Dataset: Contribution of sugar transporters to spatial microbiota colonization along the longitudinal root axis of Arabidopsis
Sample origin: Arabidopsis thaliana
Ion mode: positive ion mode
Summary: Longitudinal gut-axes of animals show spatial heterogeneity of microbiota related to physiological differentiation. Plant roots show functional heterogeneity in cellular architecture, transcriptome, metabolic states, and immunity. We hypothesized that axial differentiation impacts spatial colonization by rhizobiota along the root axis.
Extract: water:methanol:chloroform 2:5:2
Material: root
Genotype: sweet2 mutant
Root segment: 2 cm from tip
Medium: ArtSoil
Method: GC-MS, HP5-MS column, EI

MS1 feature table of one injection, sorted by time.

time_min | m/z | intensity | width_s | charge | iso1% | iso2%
5.11 | 161.0 | 1.8e3 | 2 | - | - | -
5.11 | 89.0 | 6.3e3 | 2 | - | - | -
5.11 | 160.0 | 2.7e3 | 2 | - | - | -
5.11 | 144.0 | 1.6e3 | 3 | - | - | -
5.11 | 191.1 | 1.2e4 | 2 | - | - | -
5.12 | 88.0 | 8.6e3 | 2 | - | - | -
5.12 | 192.1 | 1.3e4 | 2 | 1 | 20 | 11
5.12 | 166.0 | 1.1e4 | 2 | - | - | -
5.12 | 138.0 | 1.0e4 | 1 | - | - | -
5.12 | 162.0 | 1.0e4 | 1 | - | - | -
5.12 | 94.6 | 9.6e3 | 1 | - | - | -
5.12 | 137.0 | 9.4e3 | 1 | - | - | -
5.12 | 208.0 | 8.4e3 | 1 | 1 | 26 | 9
5.12 | 81.0 | 6.2e3 | 2 | - | - | -
5.12 | 120.9 | 3.8e3 | 1 | - | - | -
5.13 | 70.0 | 1.5e4 | 2 | - | - | -
5.13 | 101.0 | 9.3e3 | 2 | - | - | -
5.13 | 115.0 | 7.4e3 | 2 | - | - | -
5.13 | 114.0 | 6.9e3 | 1 | - | - | -
5.13 | 102.0 | 6.6e3 | 2 | - | - | -
5.13 | 96.9 | 5.6e3 | 2 | - | - | -
5.13 | 175.0 | 5.6e3 | 1 | - | - | -
5.13 | 112.0 | 4.5e3 | 2 | - | - | -
5.13 | 116.0 | 3.8e3 | 2 | - | - | -
5.13 | 125.0 | 2.7e3 | 2 | - | - | -
5.13 | 123.0 | 1.5e3 | 2 | - | - | -
5.13 | 113.0 | 9.4e3 | 1 | - | - | -
5.13 | 139.0 | 8.2e3 | 1 | - | - | -
5.13 | 84.0 | 7.9e3 | 2 | - | - | -
5.13 | 129.1 | 4.1e3 | 2 | - | - | -
5.15 | 98.1 | 5.1e3 | 3 | - | - | -
5.16 | 89.1 | 7.5e3 | 2 | - | - | -
5.19 | 221.0 | 2.2e3 | 1 | 1 | 25 | -
5.23 | 173.0 | 3.6e3 | 1 | 1 | 19 | 13
5.24 | 191.0 | 1.2e4 | 2 | 1 | 20 | 14
5.24 | 117.0 | 1.1e4 | 2 | - | - | -
5.29 | 204.1 | 8.4e3 | 1 | 1 | 19 | 11
5.30 | 189.0 | 4.6e3 | 1 | 1 | 21 | -
5.30 | 159.0 | 1.0e4 | 1 | - | - | -
5.30 | 129.0 | 1.8e3 | 3 | - | - | -
5.30 | 160.0 | 2.5e3 | 1 | - | - | -
5.31 | 120.0 | 1.3e4 | 1 | 1 | 16 | -
5.31 | 91.0 | 8.5e3 | 2 | - | - | -
5.31 | 90.0 | 6.4e3 | 1 | - | - | -
5.31 | 112.0 | 3.6e3 | 1 | - | - | -
5.31 | 116.0 | 2.7e3 | 2 | - | - | -
5.31 | 92.0 | 2.5e3 | 1 | - | - | -
5.31 | 198.0 | 2.5e3 | 1 | - | - | -
5.32 | 220.1 | 2.3e3 | 2 | - | - | -
5.34 | 177.1 | 1.4e4 | 1 | 1 | 11 | 7
5.34 | 104.0 | 1.3e4 | 1 | - | - | -
5.34 | 216.1 | 1.1e4 | 1 | 1 | 16 | 5
5.34 | 125.0 | 1.1e4 | 1 | - | - | -
5.34 | 156.0 | 1.1e4 | 1 | - | - | -
5.34 | 137.0 | 8.1e3 | 1 | 1 | 13 | -
5.34 | 96.0 | 7.8e3 | 2 | - | - | -
5.34 | 146.1 | 7.8e3 | 2 | - | - | -
5.34 | 87.0 | 7.2e3 | 2 | - | - | -
5.34 | 105.0 | 7.0e3 | 2 | - | - | -
5.34 | 61.0 | 6.6e3 | 2 | - | - | -
5.34 | 231.0 | 5.0e3 | 1 | 1 | 14 | -
5.34 | 124.0 | 5.0e3 | 1 | - | - | -
5.34 | 102.0 | 3.8e3 | 2 | - | - | -
5.34 | 181.0 | 3.3e3 | 1 | 1 | 18 | -
5.34 | 62.0 | 2.1e3 | 2 | - | - | -
5.34 | 121.0 | 2.1e3 | 2 | - | - | -
5.34 | 170.0 | 1.6e3 | 1 | - | - | -
5.35 | 123.0 | 1.2e4 | 1 | - | - | -
5.35 | 114.0 | 1.9e3 | 2 | - | - | -
5.35 | 111.0 | 2.8e3 | 2 | - | - | -
5.36 | 115.0 | 4.5e3 | 3 | - | - | -
5.37 | 101.0 | 4.5e3 | 2 | - | - | -
5.39 | 207.0 | 1.3e4 | 2 | 1 | 22 | 15
5.39 | 265.0 | 1.2e4 | 1 | 1 | 24 | 25
5.39 | 205.0 | 1.1e4 | 1 | 1 | 21 | -
5.39 | 160.0 | 7.6e3 | 1 | - | - | -
5.39 | 175.0 | 7.5e3 | 1 | 1 | 22 | -
5.39 | 249.0 | 7.3e3 | 1 | 1 | 25 | -
5.39 | 159.1 | 4.3e3 | 1 | - | - | -
5.39 | 251.0 | 3.0e3 | 1 | 1 | 28 | 24
5.39 | 177.0 | 2.6e3 | 1 | - | - | -
5.39 | 125.0 | 1.9e3 | 2 | - | - | -
5.39 | 161.0 | 1.8e3 | 2 | - | - | -
5.39 | 178.9 | 1.6e3 | 1 | - | - | -
5.40 | 146.1 | 6.8e3 | 9 | - | - | -
5.40 | 262.1 | 6.4e3 | 1 | - | - | -
5.40 | 189.0 | 5.2e3 | 1 | 1 | 21 | -
5.40 | 140.0 | 2.8e3 | 1 | - | - | -
5.40 | 174.0 | 1.6e3 | 2 | - | - | -
5.43 | 93.0 | 1.4e4 | 1 | 1 | 10 | -
5.43 | 61.0 | 1.1e4 | 1 | - | - | -
5.43 | 198.0 | 4.1e3 | 1 | - | - | -
5.43 | 186.0 | 3.5e3 | 2 | - | - | -
5.45 | 89.0 | 1.1e4 | 2 | - | - | -
5.45 | 119.0 | 5.8e3 | 2 | - | - | -
5.46 | 144.0 | 1.8e3 | 7 | - | - | -
5.47 | 121.0 | 4.6e3 | 1 | 1 | 12 | -
5.48 | 120.0 | 1.9e3 | 2 | - | - | -
5.50 | 70.1 | 1.2e4 | 2 | - | - | -
5.50 | 84.1 | 9.1e3 | 2 | - | - | -
